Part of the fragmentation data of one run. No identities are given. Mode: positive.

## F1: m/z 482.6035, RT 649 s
mass/charge | 138.0525 | 146.9840 | 157.0946 | 158.9658 | 161.1258 | 166.1508 | 171.0784 | 183.1346 | 187.0793 | 206.0403 | 207.0454 | 227.2611 | 254.2796 | 255.2917 | 277.1887 | 317.8542 | 340.2978 | 340.3271 | 353.6604 | 360.3570 | 438.0401 | 441.2986 | 442.2978 | 444.2343 | 449.2733 | 463.4121 | 465.5308 | 466.3502 | 466.4415 | 479.3335 | 480.5479
Relative | 4 | 4 | 4 | 4 | 3 | 3 | 3 | 4 | 4 | 25 | 4 | 4 | 7 | 7 | 4 | 3 | 3 | 3 | 5 | 3 | 4 | 25 | 5 | 4 | 3 | 5 | 5 | 3 | 4 | 5 | 100

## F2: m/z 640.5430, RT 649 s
mass/charge | 183.0619 | 228.0251 | 230.0385 | 230.1230 | 255.0533 | 263.1591 | 267.1300 | 272.1952 | 283.2731 | 301.2216 | 304.1090 | 315.1988 | 345.0979 | 360.8899 | 363.1352 | 375.2019 | 388.8499 | 427.3562 | 471.9936 | 472.8933 | 497.4733 | 506.3302 | 513.3054 | 606.9135 | 607.4136 | 611.4302 | 621.3232 | 637.3530 | 637.4468 | 637.9410 | 638.4563 | 638.6901 | 638.8460
Relative | 49 | 76 | 60 | 56 | 65 | 49 | 65 | 71 | 56 | 72 | 55 | 60 | 51 | 71 | 57 | 79 | 53 | 52 | 83 | 55 | 53 | 100 | 53 | 57 | 49 | 69 | 49 | 52 | 57 | 65 | 96 | 53 | 59

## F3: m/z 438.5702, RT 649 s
mass/charge | 184.8865 | 186.2175 | 187.1419 | 214.2528 | 232.8996 | 242.2792 | 267.1268 | 286.3007 | 301.1318 | 315.1670 | 371.1579 | 395.2805 | 406.7252 | 419.0458 | 436.3500 | 436.3794
Relative | 73 | 100 | 85 | 71 | 71 | 77 | 94 | 71 | 94 | 69 | 69 | 81 | 94 | 71 | 71 | 81

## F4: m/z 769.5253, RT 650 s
mass/charge | 226.9503 | 251.1269 | 309.1657 | 362.9282 | 430.9159 | 431.2384 | 432.2424 | 469.1353 | 497.3021 | 498.8985 | 511.1645 | 512.1702 | 513.1641 | 514.1660 | 566.8903 | 608.5025 | 725.3848 | 765.5085 | 766.5159 | 767.4072 | 767.5217
Relative | 6 | 6 | 8 | 4 | 4 | 4 | 3 | 5 | 5 | 4 | 24 | 8 | 36 | 10 | 6 | 3 | 3 | 21 | 19 | 100 | 12

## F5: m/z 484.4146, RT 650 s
mass/charge | 147.9942 | 165.1596 | 172.1160 | 206.0412 | 206.0758 | 207.0435 | 207.9126 | 217.0759 | 231.1476 | 255.2886 | 279.9787 | 296.3200 | 324.3657 | 344.1448 | 359.2020 | 389.1051 | 394.4660 | 399.8118 | 415.6634 | 429.1641 | 441.2945 | 442.3009 | 452.3028 | 462.5301 | 464.5223 | 481.2625 | 481.3639 | 481.5517 | 481.6840 | 482.2629 | 482.2975 | 482.3607 | 482.5278 | 482.7809
Relative | 5 | 6 | 5 | 85 | 6 | 26 | 5 | 5 | 8 | 16 | 5 | 6 | 6 | 5 | 5 | 5 | 6 | 8 | 7 | 6 | 26 | 9 | 7 | 6 | 5 | 17 | 5 | 21 | 6 | 8 | 9 | 6 | 100 | 6

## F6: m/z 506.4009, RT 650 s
mass/charge | 88.0904 | 142.0726 | 184.0298 | 192.0990 | 211.0578 | 211.1503 | 228.0238 | 228.0598 | 230.0345 | 238.9547 | 256.2984 | 270.3074 | 317.2797 | 321.2051 | 359.7038 | 375.2174 | 389.3406 | 416.7271 | 437.2418 | 441.2978 | 444.4986 | 463.3479 | 465.3713 | 469.3514 | 489.3867 | 503.2915 | 503.3654 | 503.4384 | 504.3288 | 504.4098 | 504.4526
Relative | 62 | 48 | 50 | 59 | 72 | 43 | 100 | 55 | 37 | 61 | 44 | 59 | 56 | 43 | 57 | 55 | 51 | 46 | 50 | 94 | 51 | 46 | 43 | 49 | 63 | 61 | 79 | 30 | 63 | 41 | 35

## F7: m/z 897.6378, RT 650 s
mass/charge | 226.9486 | 242.9902 | 252.9759 | 301.2044 | 323.1089 | 331.1930 | 335.2324 | 337.0822 | 387.0275 | 397.1820 | 434.3950 | 445.0778 | 459.0529 | 563.2642 | 582.4130 | 583.2437 | 584.2458 | 585.1874 | 585.2451 | 623.2894 | 627.2401 | 655.2763 | 669.2973 | 670.2762 | 683.3187 | 697.3224 | 725.3624 | 768.3565 | 783.3905 | 795.3902 | 867.5151 | 879.4984 | 880.4966 | 895.4816 | 895.5287 | 896.0344
Relative | 32 | 41 | 29 | 28 | 31 | 32 | 33 | 31 | 73 | 40 | 29 | 28 | 42 | 45 | 30 | 74 | 55 | 29 | 34 | 52 | 39 | 51 | 43 | 38 | 36 | 31 | 40 | 40 | 50 | 100 | 39 | 46 | 63 | 34 | 31 | 49

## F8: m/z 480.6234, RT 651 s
mass/charge | 94.9251 | 166.0508 | 206.0396 | 226.2452 | 242.2823 | 254.2805 | 255.2858 | 258.2754 | 259.2946 | 264.8776 | 290.0810 | 310.3491 | 324.3871 | 337.9121 | 339.2890 | 353.2414 | 387.2231 | 395.4388 | 435.2208 | 437.3282 | 439.3698 | 441.2968 | 442.2952 | 442.9686 | 443.2911 | 445.8464 | 464.1578 | 464.5143 | 477.3959 | 478.1730 | 478.5663
Relative | 23 | 17 | 100 | 18 | 29 | 31 | 23 | 19 | 14 | 14 | 21 | 16 | 16 | 15 | 15 | 15 | 21 | 14 | 17 | 15 | 20 | 45 | 21 | 17 | 14 | 15 | 14 | 18 | 21 | 16 | 14

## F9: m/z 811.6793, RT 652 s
mass/charge | 226.9484 | 265.1403 | 301.0875 | 302.0981 | 313.2748 | 315.1047 | 373.1115 | 393.2184 | 413.2078 | 430.9061 | 442.4834 | 443.1931 | 497.3141 | 523.3255 | 535.3971 | 569.3330 | 570.3416 | 583.3406 | 611.3813 | 625.3876 | 626.3947 | 639.4053 | 667.4244 | 668.4385 | 680.4040 | 681.4146 | 698.4375 | 721.4439 | 739.4160 | 793.5379 | 807.5599 | 808.3495 | 808.5945 | 809.4225 | 809.5324 | 810.1768
Relative | 12 | 9 | 24 | 9 | 11 | 16 | 12 | 10 | 17 | 10 | 9 | 9 | 14 | 13 | 10 | 47 | 21 | 13 | 17 | 10 | 10 | 15 | 10 | 12 | 13 | 18 | 12 | 14 | 9 | 20 | 16 | 12 | 44 | 11 | 100 | 11

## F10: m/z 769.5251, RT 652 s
mass/charge | 192.1131 | 226.9510 | 239.0073 | 251.1259 | 251.2352 | 263.1577 | 277.2188 | 309.1629 | 309.2881 | 313.2722 | 351.2586 | 362.9257 | 430.9157 | 467.1490 | 469.1414 | 497.1500 | 498.2954 | 498.8987 | 511.1693 | 511.2341 | 512.1727 | 513.1662 | 514.1567 | 566.8928 | 589.4813 | 590.4904 | 591.4921 | 607.5039 | 608.4923 | 634.8722 | 765.3928 | 766.3934 | 766.5171 | 767.4083 | 767.5178 | 767.5547
Relative | 8 | 22 | 9 | 16 | 8 | 11 | 9 | 21 | 8 | 15 | 10 | 11 | 9 | 13 | 16 | 12 | 10 | 12 | 32 | 8 | 10 | 26 | 9 | 10 | 20 | 12 | 9 | 14 | 8 | 10 | 9 | 11 | 16 | 100 | 23 | 11

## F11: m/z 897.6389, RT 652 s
mass/charge | 242.9863 | 270.9830 | 288.9706 | 328.9987 | 330.9995 | 360.2101 | 385.2212 | 387.0294 | 393.2710 | 441.0445 | 459.0535 | 459.1173 | 460.0388 | 465.3467 | 471.1283 | 480.5758 | 571.1810 | 583.2548 | 584.2560 | 585.2576 | 655.2679 | 656.2484 | 656.2888 | 683.2964 | 695.3941 | 697.3340 | 725.3547 | 755.3508 | 768.3681 | 795.3857 | 797.3931 | 851.5266 | 880.4886 | 893.4614 | 895.5384 | 896.1010
Relative | 32 | 34 | 26 | 25 | 23 | 23 | 25 | 55 | 32 | 26 | 50 | 23 | 24 | 29 | 46 | 24 | 44 | 100 | 59 | 26 | 50 | 29 | 36 | 25 | 25 | 33 | 31 | 33 | 25 | 52 | 36 | 23 | 55 | 25 | 35 | 30

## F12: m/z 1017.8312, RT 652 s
mass/charge | 204.1424 | 213.1360 | 226.9525 | 294.9346 | 309.1377 | 336.9292 | 438.4947 | 442.8770 | 471.1126 | 471.2299 | 481.3483 | 512.3461 | 535.2860 | 563.3430 | 591.3952 | 641.4398 | 673.2494 | 728.7834 | 742.4873 | 744.9131 | 746.4456 | 792.5177 | 811.5500 | 812.5393 | 852.7614 | 879.4808 | 881.5112 | 882.4897 | 923.4995 | 925.5029 | 953.6116 | 968.4297 | 985.7224 | 998.6287 | 1006.8145 | 1014.6650
Relative | 50 | 59 | 63 | 44 | 45 | 48 | 44 | 49 | 46 | 49 | 45 | 52 | 63 | 46 | 52 | 46 | 50 | 51 | 48 | 52 | 49 | 51 | 60 | 57 | 45 | 45 | 56 | 100 | 53 | 50 | 52 | 56 | 62 | 48 | 51 | 57

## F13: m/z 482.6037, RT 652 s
mass/charge | 125.0155 | 147.9435 | 177.1627 | 200.0432 | 206.0419 | 226.2495 | 226.9495 | 241.2708 | 242.2805 | 254.2813 | 255.2786 | 256.2978 | 258.2768 | 259.2820 | 263.1189 | 282.3114 | 283.3355 | 301.2565 | 323.2559 | 330.2886 | 366.2061 | 388.0503 | 388.1052 | 439.2952 | 441.3010 | 442.3001 | 449.7253 | 464.5239 | 465.3596 | 465.5204 | 475.4679 | 480.3578 | 480.5500 | 480.6732
Relative | 6 | 8 | 8 | 7 | 20 | 7 | 6 | 6 | 9 | 18 | 7 | 6 | 7 | 6 | 6 | 6 | 6 | 6 | 7 | 6 | 6 | 6 | 8 | 7 | 21 | 12 | 7 | 8 | 6 | 7 | 9 | 7 | 100 | 7

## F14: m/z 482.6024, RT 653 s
mass/charge | 143.0818 | 148.1176 | 165.1211 | 191.1816 | 206.0394 | 207.0411 | 207.1557 | 212.0042 | 229.1097 | 240.2733 | 242.2977 | 254.2821 | 255.2821 | 267.2113 | 325.3627 | 328.7275 | 346.2596 | 353.3947 | 376.8882 | 391.1921 | 393.3283 | 411.4424 | 413.2810 | 439.3737 | 441.2936 | 462.4657 | 464.5177 | 465.3632 | 465.5271 | 479.3429 | 480.5470
Relative | 8 | 12 | 11 | 11 | 13 | 8 | 7 | 9 | 7 | 10 | 12 | 17 | 16 | 8 | 7 | 7 | 7 | 7 | 12 | 10 | 8 | 7 | 7 | 11 | 28 | 7 | 8 | 7 | 8 | 10 | 100

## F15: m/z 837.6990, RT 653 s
mass/charge | 123.0473 | 159.0736 | 189.1263 | 195.0587 | 226.9501 | 229.0266 | 239.1238 | 241.0726 | 267.2568 | 273.0823 | 343.2555 | 345.1089 | 387.1269 | 413.2138 | 497.1448 | 523.3231 | 525.3317 | 528.4516 | 529.3669 | 534.3096 | 566.8906 | 567.3119 | 595.3464 | 609.3551 | 611.3680 | 631.5533 | 637.3907 | 638.3932 | 707.4414 | 755.5494 | 767.4015 | 767.5309 | 818.5759 | 821.5735 | 834.4709 | 835.5499
Relative | 29 | 29 | 29 | 27 | 68 | 33 | 28 | 28 | 28 | 28 | 28 | 29 | 37 | 40 | 27 | 45 | 29 | 33 | 29 | 29 | 35 | 37 | 100 | 28 | 57 | 31 | 54 | 36 | 41 | 42 | 36 | 33 | 32 | 32 | 28 | 52

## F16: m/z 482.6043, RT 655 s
mass/charge | 121.0992 | 150.9329 | 157.1741 | 163.1476 | 179.1383 | 206.0455 | 228.2729 | 229.1065 | 231.0988 | 234.2252 | 254.2911 | 256.2907 | 258.2807 | 263.2603 | 279.7452 | 282.3157 | 308.1859 | 310.3416 | 316.7583 | 324.3687 | 372.2775 | 373.2150 | 399.1986 | 437.3192 | 441.3305 | 442.3055 | 443.3282 | 464.5150 | 465.5205 | 479.3792 | 479.5368 | 480.3477 | 480.5500
Relative | 14 | 13 | 10 | 10 | 9 | 9 | 10 | 9 | 11 | 9 | 37 | 10 | 13 | 9 | 10 | 10 | 12 | 13 | 10 | 9 | 11 | 10 | 10 | 10 | 12 | 10 | 9 | 17 | 26 | 11 | 12 | 10 | 100

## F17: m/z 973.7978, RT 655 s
mass/charge | 148.1199 | 184.9295 | 191.0658 | 226.9496 | 227.9603 | 266.1010 | 331.1816 | 363.9314 | 364.9305 | 438.5019 | 456.3359 | 463.3300 | 495.5570 | 506.1788 | 518.3621 | 522.5987 | 523.5674 | 566.9084 | 583.2625 | 595.3359 | 631.2776 | 700.3181 | 704.8649 | 724.4685 | 767.4013 | 775.3768 | 787.8111 | 871.5413 | 885.4019 | 909.6541 | 931.5499 | 969.6093 | 970.6351 | 970.6858 | 971.5197 | 971.7554
Relative | 43 | 47 | 47 | 100 | 43 | 48 | 48 | 43 | 43 | 47 | 53 | 55 | 72 | 44 | 52 | 44 | 56 | 59 | 44 | 50 | 47 | 45 | 43 | 57 | 73 | 44 | 44 | 66 | 47 | 44 | 50 | 66 | 53 | 49 | 49 | 53

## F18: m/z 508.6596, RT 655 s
mass/charge | 102.0834 | 153.0526 | 158.9580 | 184.1051 | 223.1010 | 240.8993 | 242.2881 | 256.2621 | 256.3004 | 321.1404 | 345.2711 | 361.4339 | 371.1590 | 381.2310 | 420.4518 | 439.1336 | 441.2932 | 451.7859 | 459.3037 | 461.3124 | 462.3881 | 463.3857 | 464.5068 | 465.5429 | 469.3722 | 475.3381 | 487.9491 | 492.5492 | 499.6009 | 505.3296 | 505.3666 | 506.2901 | 506.5602
Relative | 39 | 46 | 40 | 49 | 38 | 47 | 65 | 45 | 41 | 38 | 41 | 45 | 84 | 38 | 38 | 36 | 100 | 39 | 50 | 42 | 45 | 43 | 46 | 54 | 38 | 40 | 40 | 72 | 52 | 79 | 42 | 35 | 47

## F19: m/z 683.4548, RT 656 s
mass/charge | 107.0068 | 223.0889 | 225.1115 | 227.1826 | 249.1066 | 273.1640 | 319.0396 | 327.0706 | 333.1632 | 340.2346 | 347.1807 | 347.2112 | 354.8844 | 371.1071 | 378.1170 | 401.2885 | 407.1057 | 407.1378 | 427.1101 | 428.1041 | 429.1100 | 430.9005 | 431.1029 | 441.1642 | 447.3131 | 498.3336 | 509.3712 | 613.2723 | 613.3430 | 615.3638 | 620.4639 | 643.4349 | 667.3273 | 680.9418 | 681.3652 | 681.4606
Relative | 20 | 18 | 48 | 21 | 18 | 20 | 18 | 24 | 22 | 23 | 26 | 19 | 21 | 19 | 24 | 20 | 18 | 26 | 62 | 24 | 100 | 18 | 18 | 22 | 23 | 18 | 19 | 29 | 24 | 21 | 20 | 18 | 19 | 19 | 26 | 19

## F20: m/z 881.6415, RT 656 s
mass/charge | 227.0896 | 265.9566 | 306.1000 | 343.2069 | 353.1583 | 371.1633 | 373.1378 | 407.0775 | 442.3269 | 494.5692 | 495.5636 | 497.3035 | 501.2209 | 555.3185 | 556.0437 | 583.2549 | 584.2513 | 590.2468 | 591.2620 | 609.2722 | 616.4932 | 623.2628 | 663.4158 | 710.4575 | 767.3530 | 775.5385 | 810.5377 | 811.5591 | 812.5469 | 851.5817 | 867.5051 | 869.5560 | 878.4597 | 878.5143 | 879.4937 | 879.5826
Relative | 44 | 35 | 36 | 35 | 34 | 33 | 33 | 34 | 33 | 43 | 36 | 33 | 33 | 40 | 36 | 100 | 47 | 44 | 98 | 62 | 74 | 40 | 42 | 43 | 54 | 37 | 52 | 66 | 52 | 40 | 38 | 34 | 40 | 68 | 82 | 36

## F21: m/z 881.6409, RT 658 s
mass/charge | 170.0802 | 200.9811 | 226.0145 | 226.9489 | 286.9775 | 317.1729 | 329.0917 | 398.2585 | 409.0960 | 415.2085 | 435.3032 | 453.3015 | 484.3600 | 494.5630 | 522.5935 | 531.2590 | 583.2488 | 584.2545 | 591.2601 | 626.2637 | 627.4834 | 705.4093 | 709.4556 | 717.4501 | 763.4044 | 809.5418 | 811.5469 | 818.5864 | 831.5333 | 834.5404 | 845.1081 | 846.5087 | 863.4294 | 878.6670 | 879.4817 | 879.6171
Relative | 38 | 40 | 48 | 61 | 38 | 42 | 37 | 40 | 37 | 40 | 41 | 44 | 43 | 38 | 48 | 48 | 57 | 83 | 68 | 57 | 44 | 39 | 83 | 47 | 37 | 44 | 57 | 51 | 41 | 38 | 38 | 44 | 38 | 58 | 100 | 66

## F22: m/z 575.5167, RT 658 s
mass/charge | 98.9650 | 124.1179 | 131.0859 | 145.0984 | 158.9594 | 229.1065 | 235.1246 | 248.1278 | 250.0614 | 252.8711 | 255.1420 | 259.2013 | 260.2339 | 268.9411 | 273.1313 | 287.3046 | 296.1088 | 297.1183 | 330.2299 | 371.1496 | 414.3777 | 434.3578 | 442.2980 | 473.3947 | 507.1419 | 507.3591 | 508.3257 | 515.4349 | 531.5205 | 534.4654 | 540.8609 | 554.6186 | 570.7386 | 572.4895 | 573.4032 | 573.4694
Relative | 44 | 42 | 35 | 33 | 37 | 34 | 39 | 34 | 40 | 36 | 49 | 33 | 44 | 40 | 42 | 42 | 38 | 36 | 33 | 45 | 48 | 45 | 45 | 48 | 71 | 37 | 47 | 36 | 38 | 36 | 44 | 41 | 34 | 35 | 100 | 48

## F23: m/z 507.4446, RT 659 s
mass/charge | 117.0882 | 210.1997 | 254.2749 | 270.3157 | 286.3103 | 301.9089 | 324.0176 | 337.2535 | 373.2707 | 374.2711 | 378.0786 | 379.2868 | 441.2922 | 461.3224 | 462.3235 | 463.3250 | 467.3496 | 473.3159 | 475.3395 | 505.3206 | 505.3802 | 507.4373
Relative | 3 | 3 | 3 | 3 | 3 | 4 | 4 | 3 | 13 | 4 | 4 | 4 | 4 | 100 | 34 | 12 | 9 | 4 | 10 | 5 | 8 | 13

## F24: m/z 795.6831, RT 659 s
mass/charge | 107.0832 | 137.1349 | 184.0835 | 185.0371 | 226.9465 | 239.2313 | 265.1752 | 275.0620 | 280.2381 | 313.2828 | 361.2599 | 374.2345 | 385.1889 | 395.2720 | 413.2158 | 481.4125 | 483.2481 | 495.2957 | 497.3105 | 502.5945 | 515.4123 | 525.2992 | 533.3893 | 536.3026 | 539.2928 | 540.3149 | 542.3892 | 570.4011 | 583.3345 | 587.4657 | 605.5553 | 667.4049 | 725.3848 | 791.5243 | 792.5385 | 793.5366
Relative | 17 | 20 | 15 | 19 | 17 | 14 | 19 | 15 | 17 | 19 | 20 | 15 | 15 | 15 | 16 | 15 | 20 | 15 | 21 | 19 | 19 | 16 | 18 | 17 | 24 | 21 | 17 | 18 | 23 | 15 | 17 | 24 | 18 | 25 | 26 | 100

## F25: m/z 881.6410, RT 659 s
mass/charge | 201.0347 | 257.0718 | 259.0795 | 299.0716 | 301.0846 | 315.0959 | 341.2065 | 343.2310 | 373.1076 | 451.3884 | 452.3590 | 455.3077 | 497.3069 | 507.3525 | 527.2811 | 555.3105 | 556.3149 | 559.2303 | 569.3268 | 570.3311 | 577.2956 | 583.2451 | 616.4911 | 624.2515 | 639.4040 | 683.4230 | 794.5308 | 811.5533 | 812.5566 | 814.5829 | 815.4976 | 833.5291 | 835.5386 | 878.4933 | 879.4907 | 879.5792
Relative | 27 | 18 | 24 | 55 | 26 | 17 | 24 | 27 | 19 | 21 | 17 | 18 | 28 | 27 | 17 | 32 | 21 | 17 | 17 | 24 | 20 | 42 | 21 | 19 | 17 | 21 | 18 | 100 | 66 | 22 | 17 | 40 | 21 | 19 | 57 | 17

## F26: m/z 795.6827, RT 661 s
mass/charge | 145.1008 | 170.0958 | 200.1131 | 226.9593 | 231.1291 | 233.1150 | 236.1572 | 243.0850 | 245.2212 | 292.1858 | 313.2700 | 320.8624 | 345.0938 | 363.2485 | 411.3814 | 425.2766 | 430.2733 | 462.3198 | 471.1460 | 475.3236 | 479.3670 | 496.3017 | 497.3079 | 519.3414 | 539.3137 | 540.3294 | 541.3278 | 551.3757 | 610.4772 | 662.4122 | 668.4183 | 711.5379 | 791.5403 | 792.5405 | 792.5566 | 793.5370
Relative | 19 | 20 | 17 | 18 | 19 | 17 | 18 | 21 | 19 | 23 | 20 | 17 | 19 | 19 | 18 | 17 | 21 | 17 | 34 | 17 | 17 | 20 | 55 | 17 | 28 | 18 | 20 | 20 | 17 | 17 | 21 | 24 | 39 | 25 | 17 | 100

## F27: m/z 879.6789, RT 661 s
mass/charge | 259.0771 | 270.9853 | 299.0673 | 301.0857 | 316.1212 | 355.2598 | 360.0940 | 373.1073 | 377.2595 | 378.2567 | 385.1828 | 455.3105 | 497.3046 | 537.2972 | 539.4088 | 555.3113 | 570.3188 | 577.2886 | 583.2465 | 584.2491 | 615.4980 | 616.4886 | 625.2640 | 811.5510 | 812.5505 | 813.5826 | 833.5337 | 834.5336 | 841.5078 | 843.5071 | 850.5318 | 858.5037 | 875.5821 | 876.5867 | 877.5773 | 877.6242
Relative | 15 | 17 | 15 | 40 | 15 | 20 | 21 | 21 | 28 | 21 | 20 | 15 | 36 | 34 | 17 | 31 | 18 | 32 | 56 | 28 | 57 | 39 | 17 | 96 | 100 | 34 | 38 | 18 | 27 | 33 | 16 | 17 | 25 | 19 | 19 | 27

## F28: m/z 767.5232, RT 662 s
mass/charge | 105.0667 | 158.9641 | 207.1387 | 211.1274 | 226.9483 | 233.1823 | 295.1504 | 309.1655 | 417.2217 | 430.9167 | 439.5078 | 449.1303 | 467.1489 | 487.1461 | 494.5531 | 497.1497 | 498.1501 | 499.1499 | 500.1516 | 509.1490 | 510.1563 | 511.1611 | 512.1654 | 513.1642 | 514.1606 | 566.8940 | 611.2974 | 613.2990 | 685.4689 | 723.3923 | 724.3893 | 725.3785 | 726.3715 | 765.3900 | 765.5077 | 767.5283
Relative | 13 | 18 | 15 | 12 | 26 | 13 | 18 | 28 | 13 | 14 | 12 | 16 | 15 | 12 | 13 | 75 | 15 | 40 | 16 | 26 | 16 | 84 | 31 | 74 | 16 | 18 | 14 | 20 | 23 | 28 | 13 | 22 | 17 | 100 | 44 | 35

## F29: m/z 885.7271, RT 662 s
mass/charge | 149.0250 | 161.1007 | 163.0727 | 175.1553 | 226.9567 | 228.2002 | 374.2739 | 377.1939 | 455.3210 | 486.2085 | 521.2610 | 531.2371 | 548.2511 | 549.2475 | 550.2604 | 553.3926 | 558.2250 | 559.2365 | 583.2462 | 584.2563 | 591.2582 | 592.2645 | 608.2595 | 609.2684 | 611.2751 | 612.2772 | 625.2735 | 821.5731 | 822.5948 | 869.5563 | 870.5626 | 881.5049 | 882.5065 | 882.5745 | 883.5126 | 883.5873
Relative | 13 | 14 | 14 | 13 | 14 | 15 | 13 | 15 | 22 | 15 | 18 | 36 | 21 | 27 | 18 | 14 | 13 | 24 | 14 | 14 | 61 | 24 | 14 | 43 | 17 | 14 | 15 | 21 | 14 | 15 | 37 | 40 | 100 | 24 | 38 | 16

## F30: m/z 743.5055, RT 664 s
mass/charge | 109.0966 | 132.9864 | 147.1193 | 163.0338 | 207.1016 | 225.1085 | 292.1559 | 304.1996 | 315.1851 | 347.1717 | 405.2283 | 409.1333 | 427.1083 | 429.1038 | 451.1178 | 467.1414 | 469.1341 | 476.8358 | 485.1544 | 487.1531 | 522.5934 | 555.4406 | 568.2944 | 603.4171 | 611.3130 | 638.3390 | 683.3748 | 707.3701 | 723.3763 | 724.3795 | 725.3826 | 725.4491 | 726.3810 | 739.4886 | 741.3882 | 743.5125
Relative | 11 | 13 | 11 | 10 | 13 | 11 | 11 | 12 | 13 | 18 | 17 | 12 | 11 | 11 | 17 | 36 | 29 | 11 | 28 | 29 | 11 | 11 | 11 | 13 | 17 | 11 | 13 | 14 | 29 | 38 | 47 | 17 | 44 | 11 | 100 | 14

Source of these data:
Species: Cyanobacteria
Instrument: maXis
Preparation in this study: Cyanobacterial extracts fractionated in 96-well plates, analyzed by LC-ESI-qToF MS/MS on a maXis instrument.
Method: LC-ESI-qToF MS/MS, maXis
Dataset: Cyanobacteria
MassIVE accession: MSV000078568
